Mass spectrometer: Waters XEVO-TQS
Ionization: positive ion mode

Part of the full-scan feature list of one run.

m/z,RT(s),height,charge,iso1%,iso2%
577.748,427,1.2e7,-,-,-
533.773,427,1.2e7,-,-,-
833.266,427,1.1e7,-,-,-
752.106,428,1.3e7,-,-,-
269.522,428,1.2e7,-,-,-
161.649,428,1.2e7,-,-,-
610.137,430,1.3e7,-,-,-
751.786,431,1.4e7,-,-,-
798.447,431,1.0e7,-,-,-
180.599,432,1.3e7,-,-,-
446.141,432,1.3e7,-,-,-
269.714,432,1.2e7,-,-,-
534.541,432,1.1e7,-,-,-
751.850,433,1.3e7,-,-,-
751.722,433,1.3e7,-,-,-
665.824,434,1.0e7,-,-,-
401.907,435,1.4e7,-,-,-
267.602,435,1.2e7,-,-,-
832.562,435,1.2e7,-,-,-
331.555,435,1.0e7,-,-,-
446.205,436,9.8e6,-,-,-
751.658,437,1.4e7,-,-,-
269.778,437,1.2e7,-,-,-
269.586,438,1.2e7,-,-,-
305.756,438,1.1e7,-,-,-
610.137,439,1.1e7,-,-,-
686.499,442,1.1e7,-,-,-
577.684,443,9.9e6,-,-,-
162.225,444,1.3e7,-,-,-
145.067,444,1.1e7,-,-,-
145.131,450,1.2e7,-,-,-
753.962,450,1.1e7,-,-,-
665.760,452,1.3e7,-,-,-
149.868,452,1.3e7,-,-,-
798.383,452,1.1e7,-,-,-
387.824,452,1.0e7,-,-,-
150.317,453,1.2e7,-,-,-
325.921,454,1.0e7,-,-,-
751.978,456,1.3e7,-,-,-
610.073,456,1.1e7,-,-,-
710.438,457,1.1e7,-,-,-
578.580,457,1.1e7,-,-,-
181.303,458,1.1e7,-,-,-
445.885,458,1.1e7,-,-,-
240.586,458,1.0e7,-,-,-
402.483,459,1.1e7,-,-,-
269.778,459,1.1e7,-,-,-
577.684,459,1.0e7,-,-,-
446.333,460,1.2e7,-,-,-
609.945,460,1.0e7,-,-,-
445.821,460,1.0e7,-,-,-
269.906,461,1.1e7,-,-,-
181.239,464,1.4e7,-,-,-
401.843,464,1.1e7,-,-,-
252.493,464,1.1e7,-,-,-
162.289,464,1.1e7,-,-,-
178.550,465,1.2e7,-,-,-
145.003,465,1.2e7,-,-,-
388.592,465,1.1e7,-,-,-
161.713,466,1.3e7,-,-,-
161.649,466,1.2e7,-,-,-
144.939,466,1.2e7,-,-,-
305.756,467,1.2e7,-,-,-
401.971,468,1.3e7,-,-,-
402.419,468,1.2e7,-,-,-
144.811,473,1.3e7,-,-,-
253.133,474,1.3e7,-,-,-
388.528,474,1.1e7,-,-,-
234.056,474,9.8e6,-,-,-
577.684,475,1.3e7,-,-,-
754.410,475,9.9e6,-,-,-
268.434,476,9.8e6,-,-,-
252.557,477,1.3e7,-,-,-
622.618,478,1.0e7,-,-,-
178.550,480,1.1e7,-,-,-
459.775,480,1.1e7,-,-,-
446.141,482,1.3e7,-,-,-
609.945,482,1.1e7,-,-,-
751.914,482,1.1e7,-,-,-
752.106,482,1.0e7,-,-,-
753.962,483,1.1e7,-,-,-
610.009,483,1.1e7,-,-,-
710.438,484,1.3e7,-,-,-
445.821,484,1.1e7,-,-,-
665.696,484,1.1e7,-,-,-
269.906,485,1.3e7,-,-,-
145.003,485,1.3e7,-,-,-
233.992,485,9.9e6,-,-,-
533.645,486,1.1e7,-,-,-
269.970,486,9.1e6,-,-,-
754.154,487,1.3e7,-,-,-
754.026,487,1.3e7,-,-,-
709.798,487,1.2e7,-,-,-
401.779,487,1.1e7,-,-,-
754.090,488,1.2e7,-,-,-
753.834,488,1.1e7,-,-,-
490.501,489,1.1e7,-,-,-
145.195,489,1.0e7,-,-,-
239.754,490,1.2e7,-,-,-
487.621,491,9.8e6,-,-,-
